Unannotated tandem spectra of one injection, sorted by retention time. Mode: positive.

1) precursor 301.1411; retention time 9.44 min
mz,intensity
56.9661,11
86.0982,5
124.0389,17
167.0656,32
170.0476,33
211.0830,22
269.0747,25
301.1421,100

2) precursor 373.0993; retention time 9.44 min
mz,intensity
73.0474,16
170.0562,24
180.9640,7
211.1442,26
212.1172,8
224.9288,8
250.9557,6
252.9684,60
266.0161,7
266.9838,7
266.9996,23
268.0003,22
268.9973,100
282.0561,9
283.0475,32
355.1764,8
355.1897,14
357.0766,56

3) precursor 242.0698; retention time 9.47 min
mz,intensity
55.9377,13
56.9623,5
56.9695,19
71.9522,46
97.9707,21
98.9809,4
128.0609,19
140.0340,5
144.0437,15
167.0736,24
170.0550,68
184.0809,63
196.0705,100

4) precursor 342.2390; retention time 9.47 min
mz,intensity
70.0677,36
84.9608,3
86.0987,100
116.0670,33
116.0749,7
166.0745,11
199.1789,81
227.1738,14
229.1557,33

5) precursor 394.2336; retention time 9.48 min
mz,intensity
86.0977,23
91.0527,8
119.0504,12
136.0756,100
204.1355,6
249.1621,57
264.1196,5
277.1556,9
281.1484,25

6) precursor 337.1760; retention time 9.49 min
mz,intensity
69.0720,13
69.0796,3
76.0415,13
98.0977,18
120.0820,5
144.1020,100
337.1726,9

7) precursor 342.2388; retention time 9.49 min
mz,intensity
70.0667,28
77.0444,5
86.0984,100
116.0718,87
166.0567,10
183.0040,8
192.0939,11
199.1791,82
227.1047,9
227.1784,28
229.1574,9

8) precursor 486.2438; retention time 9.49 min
mz,intensity
86.0970,28
97.0341,23
132.1014,47
183.1173,31
192.0649,100
220.0622,51
228.0946,52
241.1486,51
261.1260,74
279.1461,64
291.1342,26
319.1269,23
342.2059,24
352.1733,24
352.1998,36
420.2282,26
445.1754,62
445.1927,21

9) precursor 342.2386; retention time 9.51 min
mz,intensity
70.0675,25
86.0979,100
116.0710,60
127.0035,4
166.0731,3
199.1819,88
214.0698,4
227.1724,23
229.1600,6
294.0244,3
301.1445,3

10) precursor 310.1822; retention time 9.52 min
mz,intensity
70.0698,44
72.0829,16
80.0485,4
120.0848,5
149.0146,15
178.0521,11
245.1329,20
287.1488,100
292.1395,54

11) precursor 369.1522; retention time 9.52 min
mz,intensity
70.0687,60
91.0539,34
103.0572,18
118.0636,39
120.0748,39
159.0157,23
193.0808,100
238.9873,83

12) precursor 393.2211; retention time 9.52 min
mz,intensity
70.0678,14
147.0443,42
149.0218,100
150.0324,42
156.0788,32
167.0428,11
177.0038,11
329.1015,31

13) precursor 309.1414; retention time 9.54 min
mz,intensity
84.9589,15
86.1002,10
96.0432,5
168.8663,21
178.0418,14
178.0501,75
216.9785,16
291.1380,100

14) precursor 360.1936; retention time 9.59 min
mz,intensity
56.0508,4
70.0660,92
104.0536,5
120.0800,17
158.0634,3
181.0884,10
213.1230,4
213.1343,11
217.1356,11
229.1443,18
229.1574,100
245.1337,11

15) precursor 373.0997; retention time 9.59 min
mz,intensity
73.0491,26
75.0469,10
153.0733,4
169.0755,16
192.9858,5
192.9976,5
205.0171,5
250.9818,8
252.9533,20
252.9744,22
266.9972,29
268.0049,21
268.9991,100
283.0388,8
283.0534,14
355.1686,17
357.0575,37
357.0763,28

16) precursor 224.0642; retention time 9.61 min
mz,intensity
56.9727,4
73.0506,8
96.9419,13
116.0019,4
120.0007,9
133.0139,7
134.0137,7
137.9656,11
163.9697,5
166.0013,5
176.9754,6
191.0050,18
192.0028,91
207.0362,29
208.0328,100
210.0020,5
210.0147,3
224.0605,7

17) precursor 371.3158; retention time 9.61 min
mz,intensity
73.0486,34
121.0317,5
129.0510,6
133.0132,7
147.0601,7
149.0448,5
178.9667,7
205.0135,5
207.0296,6
222.9382,17
248.9900,26
250.9668,57
265.0224,19
266.9993,100
268.9769,6
281.0511,24
285.0100,8
355.0700,27

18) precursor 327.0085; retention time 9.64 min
mz,intensity
77.0354,6
80.9754,5
98.9825,100
151.0519,17
152.0602,22
153.0636,4
174.9902,14
215.0293,29
226.0753,10
228.0883,16
233.0377,8
251.0290,5
251.0533,22

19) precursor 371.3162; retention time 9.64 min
mz,intensity
73.0484,28
111.0449,7
129.0531,5
133.0126,5
149.0431,7
178.9631,6
191.0064,4
206.9984,3
207.0363,5
222.9349,10
248.9883,19
250.9683,47
265.0234,10
266.9974,100
268.9866,5
281.0504,20
284.9985,3
355.0674,43

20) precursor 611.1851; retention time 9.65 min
mz,intensity
73.0432,6
73.0520,6
147.0611,8
148.0601,8
222.0784,23
251.9734,7
266.9941,18
268.0024,22
279.1428,17
281.0378,7
281.0556,11
282.0482,6
326.9699,16
327.9799,12
355.0688,85
356.0650,100
400.9763,27
401.9872,35

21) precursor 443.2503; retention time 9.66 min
mz,intensity
72.0840,5
86.0983,18
116.0710,14
187.1127,100
201.1116,27
229.1423,29
229.1540,58
425.1579,39

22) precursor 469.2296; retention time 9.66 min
mz,intensity
70.0672,56
84.0461,46
86.0950,23
102.0522,15
102.0599,31
116.0682,100
129.0669,49
181.0921,5
197.1214,23
197.1289,15
225.1227,24
227.0969,54
245.1031,11
276.1289,12
354.1436,34

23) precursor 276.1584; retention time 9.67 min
mz,intensity
72.0868,31
86.0982,11
98.0584,16
148.9061,62
151.0613,15
165.0768,16
178.0723,16
179.0836,22
187.0495,11
188.0603,22
189.0695,11
202.0783,52
207.0691,18
218.0726,24
219.0852,12
235.0736,100
247.0623,13
265.0777,43

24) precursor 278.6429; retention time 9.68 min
mz,intensity
57.0748,4
65.0398,6
77.0407,4
84.0832,6
93.0322,3
103.0508,4
120.0815,9
121.0293,9
130.0680,3
149.0239,100
201.0474,17

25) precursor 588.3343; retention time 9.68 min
mz,intensity
130.0461,13
157.1357,10
171.1064,17
185.1185,11
185.1318,26
197.1317,25
216.0937,15
234.1044,49
242.1415,28
242.1554,24
263.1054,25
327.2428,61
355.2322,39
469.2748,56
527.2543,18
570.3276,18
571.2868,12
588.3312,100

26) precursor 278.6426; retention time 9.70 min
mz,intensity
65.0426,4
93.0331,5
120.0822,7
121.0283,5
130.0615,4
130.0896,3
149.0239,100
201.0467,23

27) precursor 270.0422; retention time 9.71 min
mz,intensity
55.9393,5
56.9443,15
56.9630,3
72.9385,12
82.9577,13
84.9627,6
108.9715,4
110.9538,6
134.9907,5
136.9639,15
138.9885,4
154.9767,10
167.0109,10
192.9902,21
211.0023,100
229.0111,41
229.0275,27

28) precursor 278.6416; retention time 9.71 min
mz,intensity
57.0732,3
65.0397,6
120.0807,6
121.0290,11
149.0235,100
201.0454,18

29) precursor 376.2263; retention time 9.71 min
mz,intensity
69.0737,5
86.0987,66
120.0794,9
186.1147,6
199.1792,100
227.1719,17
233.1675,19
263.1439,10
376.2244,12

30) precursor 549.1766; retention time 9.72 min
mz,intensity
333.1220,3
547.4248,4
549.1808,100

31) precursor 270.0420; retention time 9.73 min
mz,intensity
55.9403,12
56.9473,7
72.9394,21
84.0831,7
91.0545,10
120.9704,6
134.9884,18
136.9686,15
138.9822,3
192.9956,18
211.0009,100
215.0734,4
229.0037,12
229.0164,50

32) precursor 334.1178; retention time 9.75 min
mz,intensity
56.9669,20
74.0612,5
122.0266,4
124.0411,13
130.9994,11
152.0388,12
153.0235,5
156.0657,10
170.0493,87
172.8593,10
184.0546,11
188.0609,8
196.0584,8
200.0833,6
214.0748,42
242.0705,100
262.1015,10

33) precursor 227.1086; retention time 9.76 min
mz,intensity
55.9378,6
65.0438,3
71.9552,3
77.0404,13
78.0460,28
79.0560,3
121.0614,12
123.0434,28
124.0514,6
135.0465,9
151.0352,22
167.0723,100
168.9755,10

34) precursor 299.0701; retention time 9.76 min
mz,intensity
73.0487,11
77.0394,7
84.0843,11
112.9758,8
140.0182,53
140.0657,9
146.0620,12
158.0254,44
205.0242,7
207.0374,29
211.0685,22
211.0882,18
230.0480,19
250.9753,51
250.9921,20
267.0057,12
267.0223,36
283.0488,100

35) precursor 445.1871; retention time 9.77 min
mz,intensity
73.0442,6
124.0381,11
147.0666,7
170.0487,61
188.0513,10
188.0632,6
198.0741,8
214.0765,50
242.0727,66
260.0824,31
298.1256,12
324.9812,20
332.1095,27
341.0168,34
373.1597,5
373.1716,34
399.1064,11
445.1863,100

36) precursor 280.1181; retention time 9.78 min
mz,intensity
65.0399,5
66.0446,8
89.0407,12
93.0335,6
117.0326,23
121.0358,12
122.0438,6
145.0264,35
149.0213,98
149.0595,10
150.0259,100
163.0119,10
177.0598,29
177.9948,5
195.0317,7
201.0412,17
202.0540,23

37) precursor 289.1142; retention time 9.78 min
mz,intensity
71.9522,5
84.9608,23
116.0046,27
127.8869,14
130.0658,7
134.0194,22
156.8910,8
158.0678,16
170.0449,33
176.0638,100
189.0478,9
197.0130,35
215.0775,28

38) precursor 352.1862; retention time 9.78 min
mz,intensity
70.0682,32
84.0457,12
84.0566,4
144.0989,45
149.0199,3
181.1021,43
209.0836,16
212.0808,10
265.0400,7
265.1434,18
352.1855,100

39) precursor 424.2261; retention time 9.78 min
mz,intensity
57.0622,19
72.0844,62
73.0831,5
86.0985,68
136.0694,7
159.0701,40
160.0809,72
204.1219,100
265.1561,31
266.1567,10

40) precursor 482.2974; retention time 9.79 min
mz,intensity
144.0776,5
213.1242,100
242.0769,36
367.2298,9

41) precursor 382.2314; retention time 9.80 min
mz,intensity
55.9383,3
214.9462,4
220.0826,5
263.9488,2
307.9797,9
338.1974,18
364.2199,21
382.2346,100

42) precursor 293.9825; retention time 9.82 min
mz,intensity
91.0594,7
98.9774,8
117.0362,33
119.9349,4
145.0201,35
145.0339,21
149.0555,28
172.8635,8
177.0527,5
188.9628,100
216.9621,68
220.9557,6

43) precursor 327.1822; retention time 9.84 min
mz,intensity
98.9840,9
128.0539,17
130.0673,20
139.0818,12
143.0737,11
144.0802,47
154.0670,37
156.0724,15
158.1000,15
167.0753,17
169.0776,18
171.0901,16
179.0827,10
182.0569,17
183.0856,10
199.0902,11
310.1532,100
327.1852,37

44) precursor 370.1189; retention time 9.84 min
mz,intensity
75.0274,3
135.0669,8
145.0303,3
162.0768,100
163.0404,3
208.0826,82
370.1196,15

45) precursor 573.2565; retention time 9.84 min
mz,intensity
136.0744,100
182.0753,5
187.1093,43
201.1196,15
259.1089,23
345.1439,20

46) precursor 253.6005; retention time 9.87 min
mz,intensity
70.0644,31
84.0465,23
86.9746,12
152.0744,8
154.0149,15
154.0719,23
198.0963,100
199.1003,17
226.0874,37

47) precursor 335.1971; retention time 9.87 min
mz,intensity
71.0791,27
124.1110,15
125.0974,4
142.1230,100
145.0299,24
147.0393,8
220.9542,15
293.9895,23

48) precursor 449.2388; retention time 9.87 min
mz,intensity
86.1007,6
136.0757,22
279.1320,100

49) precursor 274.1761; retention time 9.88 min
mz,intensity
69.0720,11
77.0414,14
79.0538,4
103.0522,21
110.0251,17
126.0573,18
131.0567,12
141.0999,32
173.0531,4
178.8986,7
201.0404,100
256.1156,4

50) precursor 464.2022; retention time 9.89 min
mz,intensity
57.0739,4
116.0709,11
120.0793,33
186.0857,18
188.0894,100
249.1121,8
249.1234,14
277.1112,13

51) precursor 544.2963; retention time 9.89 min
mz,intensity
70.0681,20
156.0805,4
187.1101,32
229.1557,100
330.1969,18

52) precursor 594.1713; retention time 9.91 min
mz,intensity
70.0669,9
352.0489,100
355.0699,3

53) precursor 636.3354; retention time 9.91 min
mz,intensity
242.1437,100

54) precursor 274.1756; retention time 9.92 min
mz,intensity
51.0236,4
70.0369,7
86.0999,7
103.0581,6
107.0510,6
113.1056,4
126.0566,13
141.0991,14
149.0183,7
166.0938,14
171.0359,31
173.0491,21
183.0337,11
201.0460,100
203.0528,11
240.1169,9

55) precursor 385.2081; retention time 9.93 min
mz,intensity
55.0573,9
70.0608,6
72.0835,69
86.0976,7
161.0945,20
170.1306,15
197.0894,5
240.1355,12
242.1594,6
321.1917,7
339.0729,7
339.1951,100
367.0854,15
385.2125,23

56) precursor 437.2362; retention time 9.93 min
mz,intensity
70.0667,20
149.0313,67
223.0977,100
230.0674,46
254.1496,87
265.1459,40
312.1484,11
375.2023,35
393.2122,36
393.2304,24
420.1807,12

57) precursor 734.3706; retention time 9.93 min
mz,intensity
70.0656,1
155.0822,6
188.0964,1
217.1243,6
240.1760,1
268.1725,3
292.1689,3
330.1474,2
386.2096,3
387.1679,13
490.2436,2
490.2666,7
490.2908,3
500.2428,5
500.2616,2
518.2557,19
732.0153,3
734.3649,100

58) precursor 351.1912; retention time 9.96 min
mz,intensity
69.0726,8
70.0703,11
112.1115,10
154.9701,12
158.1189,100
176.9749,17
192.0968,4

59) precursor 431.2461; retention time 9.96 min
mz,intensity
70.0674,26
86.0959,50
124.0418,7
141.0588,9
187.0713,56
201.1148,11
201.1298,6
245.1876,95
247.0983,58
247.1118,100
300.1322,27

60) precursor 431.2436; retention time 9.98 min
mz,intensity
70.0673,53
72.0828,5
86.0978,93
91.0574,6
123.8873,27
187.0757,8
247.0985,29
247.1181,100
281.1113,20

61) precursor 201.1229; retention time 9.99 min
mz,intensity
55.9390,37
56.9448,76
67.9356,15
70.9591,16
96.9347,14
97.9658,100
100.9266,5
100.9592,14
115.9783,10
128.9464,5

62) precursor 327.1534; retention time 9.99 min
mz,intensity
77.0405,8
80.9733,7
98.9864,100
152.0526,5
152.0648,13
153.0723,11
184.8710,12
204.0442,9
211.0871,3
215.0255,19
228.0817,3
233.0350,19
251.0434,10
251.0557,3
267.1001,14

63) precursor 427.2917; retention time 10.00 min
mz,intensity
70.0687,23
72.0834,5
185.1673,19
215.1409,100

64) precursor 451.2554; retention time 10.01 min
mz,intensity
72.0836,28
86.0978,100
120.0790,8
129.1044,46
143.1172,27
182.0746,34
205.0918,22
247.1283,32
270.1701,25
295.1548,26
295.1685,69
312.1068,35

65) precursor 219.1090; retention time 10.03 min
mz,intensity
56.9662,26
84.9580,9
97.9912,20
118.9168,5
136.9304,35
147.1118,18
203.1389,100

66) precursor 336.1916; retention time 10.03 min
mz,intensity
72.0778,5
103.0525,14
103.0595,4
120.0822,100
189.1165,14
191.1205,39
219.1158,12

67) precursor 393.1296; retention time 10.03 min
mz,intensity
72.0892,8
84.0480,4
120.0831,100
150.0219,14
150.0335,11
166.0880,54
166.1019,12
200.0481,40
231.1075,7

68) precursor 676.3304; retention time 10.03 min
mz,intensity
70.0698,12
155.0779,7
155.0849,8
173.0908,14
181.0920,32
199.1051,15
238.1168,23
320.1752,7
328.1664,7
339.1703,11
357.1740,23
375.0131,8
441.2045,9
468.2229,23
486.2340,100
504.2244,17
504.2436,98
504.2718,12

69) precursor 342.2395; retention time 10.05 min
mz,intensity
70.0669,57
86.0987,10
183.1481,14
211.1406,8
229.1533,100
342.2378,13

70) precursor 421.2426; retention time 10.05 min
mz,intensity
138.0478,4
225.1191,13
322.1739,66
350.1954,3
421.2389,100

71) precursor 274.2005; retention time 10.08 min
mz,intensity
77.0389,7
95.0110,3
171.0273,9
173.0492,9
201.0452,100
215.1354,26

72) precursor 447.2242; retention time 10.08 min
mz,intensity
86.0956,47
103.0574,9
149.0252,34
207.0297,100
217.0826,55
229.1492,77
267.1258,61
317.1361,66
343.0172,34

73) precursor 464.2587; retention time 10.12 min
mz,intensity
86.0963,11
108.0440,5
138.0574,6
153.0608,10
194.1050,5
194.1176,5
205.1298,12
221.1257,96
233.1263,21
249.1153,18
251.1344,35
267.1317,23
269.1457,19
269.1641,16
323.1954,14
380.2195,100
392.2178,18
410.2223,32

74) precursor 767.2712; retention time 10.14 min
mz,intensity
605.2209,19
767.2738,100

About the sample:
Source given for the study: vinegar
MS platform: Agilent 5977B,  TripleTOF5600
Material: commercial vinegar
Title: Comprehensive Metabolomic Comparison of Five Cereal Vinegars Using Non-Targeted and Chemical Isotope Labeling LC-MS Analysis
